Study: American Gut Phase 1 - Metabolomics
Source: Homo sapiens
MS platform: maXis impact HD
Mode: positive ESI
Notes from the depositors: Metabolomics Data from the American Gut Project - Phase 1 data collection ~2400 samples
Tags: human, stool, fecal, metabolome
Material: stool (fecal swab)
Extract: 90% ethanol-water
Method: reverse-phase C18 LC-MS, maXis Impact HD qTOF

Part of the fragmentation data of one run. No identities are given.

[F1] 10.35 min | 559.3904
125.0202  33
133.0970  62
221.1239  36
254.9916  33
314.2057  36
353.2315  49
457.2876  100
462.2751  49
479.3186  42
515.3207  91
515.6209  38
521.2647  42
557.3286  38
557.3583  45

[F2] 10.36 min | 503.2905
134.0924  40
138.1351  53
207.0007  45
332.9695  32
341.1909  47
378.2314  40
428.7884  48
430.0912  50
437.1935  32
457.2466  50
457.2799  100
501.3006  93
501.3505  85
501.3750  100

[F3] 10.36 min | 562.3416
125.0887  8
132.9925  7
457.2755  13
515.3235  8
519.2698  10
520.2728  13
522.2482  7
559.2081  7
559.3793  100
559.5171  49
559.6564  7
560.3856  41
560.5206  37
562.3369  52

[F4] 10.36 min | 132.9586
121.9139  3
121.9646  100
122.1578  5
122.9607  6
123.9641  44
132.9561  3

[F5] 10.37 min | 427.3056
90.9737  6
103.0745  5
123.1142  4
147.1142  4
303.1369  3
314.9969  4
351.8003  6
363.0113  4
383.2116  5
387.3275  3
425.2243  3
425.3204  5
425.3722  3
427.3043  100

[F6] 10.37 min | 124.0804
82.9354  53
105.9573  100
107.0586  100

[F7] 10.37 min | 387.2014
140.9008  4
221.0114  4
252.1940  10
338.3401  6
339.3553  4
341.1947  18
343.1642  4
385.1346  5
385.1689  5
385.2601  29
385.2957  21
387.1972  100

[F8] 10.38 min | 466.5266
89.0634  9
115.9655  5
137.1328  3
140.9754  3
158.9692  3
215.0895  3
239.1371  4
240.9988  3
271.2620  3
354.7998  3
407.2455  5
449.3875  3
464.9682  5
466.5331  100

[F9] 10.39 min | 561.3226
124.9427  4
282.2748  7
283.2838  4
395.0337  3
424.9489  3
479.3097  5
515.3223  3
516.8922  3
519.2633  9
521.2502  4
559.1548  4
559.3824  72
559.5192  54
561.3237  100

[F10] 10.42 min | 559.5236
83.0827  4
99.0819  6
119.0813  4
198.9905  4
395.2403  5
515.2891  6
515.3228  9
516.3282  8
519.2591  9
521.1230  5
556.3821  8
556.5295  4
557.4502  9
559.5194  100

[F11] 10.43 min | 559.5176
151.0967  4
168.0308  3
195.1177  4
205.0497  5
321.2013  3
372.8454  4
421.2248  4
469.3210  6
515.3381  7
516.3240  7
519.2687  5
557.3517  4
557.9952  3
559.5181  100

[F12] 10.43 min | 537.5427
90.9770  11
133.0871  8
158.9622  12
226.9505  8
250.1452  8
281.2950  11
282.2787  100
283.2850  29
299.3102  14
305.2514  8
479.3158  14
480.3354  9
534.3978  8
537.5397  51

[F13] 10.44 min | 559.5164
87.0443  4
90.0650  1
195.2185  2
203.1259  1
329.0052  1
439.1808  1
447.9594  1
457.2670  2
515.3221  4
519.2943  2
521.2783  2
557.3788  1
557.4466  2
559.5190  100

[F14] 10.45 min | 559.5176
87.0420  1
88.0489  1
90.0672  1
177.1149  1
204.1100  1
275.1130  1
363.8917  1
385.9325  1
399.2641  1
515.3184  1
519.2467  1
556.3610  1
557.3712  2
559.5174  100

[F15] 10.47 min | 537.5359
281.2948  17
282.2791  100
283.2825  24
299.3060  19
300.3142  4
537.5356  66

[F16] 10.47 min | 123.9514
121.9634  100

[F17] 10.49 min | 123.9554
77.0375  55
105.9527  50
121.9653  100

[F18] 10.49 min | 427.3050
117.9604  4
165.0893  4
213.2151  4
232.0752  4
381.2615  4
381.3303  4
396.9687  3
425.2306  5
425.3160  4
425.4986  4
425.6868  4
427.3038  100

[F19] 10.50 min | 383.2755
87.0414  6
123.1115  7
155.1044  5
167.0690  6
176.1500  5
217.0721  6
261.1848  7
309.2345  6
318.1262  6
327.2766  6
337.2121  6
365.2175  6
381.3376  10
383.2764  100
